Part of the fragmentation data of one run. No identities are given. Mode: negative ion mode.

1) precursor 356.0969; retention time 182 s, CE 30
193.059/100
194.064/54
191.056/47
192.060/47
135.046/25

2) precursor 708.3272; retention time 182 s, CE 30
191.056/100
192.059/26
354.092/26
353.088/25
173.045/12
179.034/8
174.049/4
180.037/4
191.150/2
191.134/2

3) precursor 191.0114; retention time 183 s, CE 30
109.029/100
108.022/76
127.038/75

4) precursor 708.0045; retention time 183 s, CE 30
191.056/100
353.088/27
354.091/27
192.059/26
173.045/11
179.035/7
174.049/3
180.039/3
191.139/2

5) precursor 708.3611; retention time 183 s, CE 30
191.056/100
192.059/27
353.088/24
354.091/19
173.045/12
179.035/9
191.136/3
180.038/3
174.049/3

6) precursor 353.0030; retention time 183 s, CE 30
191.056/100
135.045/9
173.045/7
127.039/4
179.035/3

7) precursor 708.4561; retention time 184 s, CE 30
191.056/100
192.060/29
353.088/27
354.091/23
173.045/14
179.034/7
191.139/4
180.038/3
174.048/3

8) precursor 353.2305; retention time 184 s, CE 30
191.056/100
135.045/9
173.045/7
127.039/4
179.035/3

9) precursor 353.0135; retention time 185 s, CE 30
191.056/100
135.045/9
173.045/6
127.040/4
179.035/3
161.024/2

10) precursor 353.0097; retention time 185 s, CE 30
191.056/100
135.045/9
173.045/6
127.040/4
179.035/3
161.024/2

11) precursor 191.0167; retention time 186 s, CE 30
108.021/100
127.039/58
109.030/55

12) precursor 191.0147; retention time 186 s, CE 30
109.028/100
127.039/83
108.021/78

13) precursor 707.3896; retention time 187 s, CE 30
191.056/100
353.088/31
173.045/11
179.035/8

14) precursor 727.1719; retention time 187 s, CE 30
191.056/100
353.086/33
375.069/9
173.048/3

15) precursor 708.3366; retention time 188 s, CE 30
191.056/100
192.059/30
353.088/23
354.091/22
173.045/11
179.035/8
174.048/4
180.038/3
191.150/3
191.139/2

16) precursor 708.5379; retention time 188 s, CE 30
191.056/100
192.059/29
353.088/23
354.091/22
173.045/10
179.035/6
191.142/4
180.039/3
174.049/3

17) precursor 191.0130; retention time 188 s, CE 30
109.030/100
127.041/91
108.021/75
113.024/49

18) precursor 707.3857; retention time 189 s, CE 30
191.056/100
353.088/34
173.045/11
179.035/8

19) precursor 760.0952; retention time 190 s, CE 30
598.064/100
407.008/58
408.014/55
760.094/42
553.066/27
362.010/23
552.058/14
425.013/14
233.963/9
568.031/7
542.047/6
275.971/6

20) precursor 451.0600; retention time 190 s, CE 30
191.056/100
173.044/4
191.481/2

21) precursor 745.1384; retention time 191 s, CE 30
391.044/100
375.069/9
191.053/8
179.037/6
392.221/3
738.068/3

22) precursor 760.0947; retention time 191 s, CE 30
407.007/100
598.064/86
760.095/85
553.068/46
408.014/41
362.014/38
552.056/13
425.020/11
424.007/8
406.008/8
276.915/5
405.997/5

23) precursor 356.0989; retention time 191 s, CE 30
193.060/100
191.056/46
194.063/42
192.062/32

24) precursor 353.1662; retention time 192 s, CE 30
191.056/100
135.045/12
173.045/7
127.040/4
179.035/4
161.024/2

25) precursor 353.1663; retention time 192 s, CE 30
191.056/100
135.045/13
173.045/7
179.034/4
127.040/4
161.024/2

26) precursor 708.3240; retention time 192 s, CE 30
191.056/100
192.059/29
353.088/26
354.091/26
173.045/14
179.035/10
180.038/4
174.049/4
191.140/3
191.149/2

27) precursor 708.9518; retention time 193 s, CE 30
191.056/100
192.060/39
193.061/26
353.088/25
354.092/25
355.094/23
173.045/16
179.035/10
174.048/5
180.038/5
175.049/4
191.137/3
135.045/2

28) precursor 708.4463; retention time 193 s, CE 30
191.056/100
192.059/30
353.088/26
354.092/25
173.045/15
179.035/10
180.038/5
174.049/5
191.145/3

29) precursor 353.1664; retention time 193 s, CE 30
191.056/100
135.045/13
173.045/8
179.035/4
127.040/4
161.024/3

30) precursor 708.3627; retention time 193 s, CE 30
191.056/100
192.059/29
353.088/28
354.092/26
173.045/16
179.035/9
174.048/5
180.038/3
191.149/2

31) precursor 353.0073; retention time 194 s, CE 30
191.056/100
135.045/12
173.045/8
179.035/4
127.040/3

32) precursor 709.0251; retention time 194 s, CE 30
191.056/100
192.060/35
193.060/24
354.092/24
353.088/23
355.094/22
173.045/16
179.034/9
180.038/5
174.049/4
175.050/3
191.151/2
181.040/2
135.045/2

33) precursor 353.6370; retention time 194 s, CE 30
191.056/100
192.059/72
135.044/14
136.048/13
173.045/9
180.038/7
174.048/6
127.040/4
179.035/4
162.027/3
191.136/3
128.043/3

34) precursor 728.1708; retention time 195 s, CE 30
191.055/100
192.059/29
353.088/26
354.093/13
355.935/4

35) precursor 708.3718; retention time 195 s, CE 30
191.056/100
192.059/29
353.088/27
354.092/25
173.045/14
179.035/10
174.049/4
180.039/3
191.149/2
135.045/2
191.129/2

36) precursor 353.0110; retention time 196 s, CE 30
191.056/100
135.045/13
173.045/7
179.035/4
127.040/4

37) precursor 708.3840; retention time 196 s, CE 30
191.056/100
353.088/28
192.059/27
354.092/24
173.045/15
179.035/10
174.048/4
180.038/4
191.136/3

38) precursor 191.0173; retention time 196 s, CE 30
109.030/100
108.021/54

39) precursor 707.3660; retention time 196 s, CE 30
191.056/100
353.088/38
173.045/16
179.035/11
191.151/2

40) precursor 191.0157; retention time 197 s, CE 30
109.029/100
127.040/92

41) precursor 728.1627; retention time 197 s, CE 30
191.057/100
728.157/85
408.009/35
192.060/23
354.091/22

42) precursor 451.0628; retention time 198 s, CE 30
191.056/100
135.046/4
191.727/3

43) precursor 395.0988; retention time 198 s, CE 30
173.045/100

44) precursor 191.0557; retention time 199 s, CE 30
109.031/100

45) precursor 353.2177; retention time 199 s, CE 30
191.056/100
135.045/11
173.046/8
127.039/4
179.035/4
161.024/2
191.152/2
111.045/2

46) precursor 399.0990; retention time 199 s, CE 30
191.055/100
135.045/15
173.047/7

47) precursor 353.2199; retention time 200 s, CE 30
191.056/100
135.045/9
173.046/7
179.035/4
127.040/3
191.152/2
161.023/2

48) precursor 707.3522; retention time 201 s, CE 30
191.056/100
353.088/42
173.045/15
179.035/10

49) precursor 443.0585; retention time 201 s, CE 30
375.074/100
191.055/67
135.046/44
179.034/44
217.753/15

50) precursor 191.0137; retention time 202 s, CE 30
127.039/100

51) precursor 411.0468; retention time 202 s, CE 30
191.056/100
179.034/84
201.015/68
375.070/46
135.046/24

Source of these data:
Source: Ipomoea batatas
Instrument: Shimadzu LCMS-9030
Preparation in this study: Leaves ground in liquid nitrogen, extracted with 80% ice-cold methanol, sonicated, centrifuged, filtered (0.22 µm). Reversed-phase C18 UHPLC, Shimadzu LCMS-9030 qTOF, negative mode.
Sample: extract: 80% methanol; strain: Jane; material: leaves; method: reversed-phase C18, negative mode, Shimadzu LCMS-9030 qTOF; number: 1
Project: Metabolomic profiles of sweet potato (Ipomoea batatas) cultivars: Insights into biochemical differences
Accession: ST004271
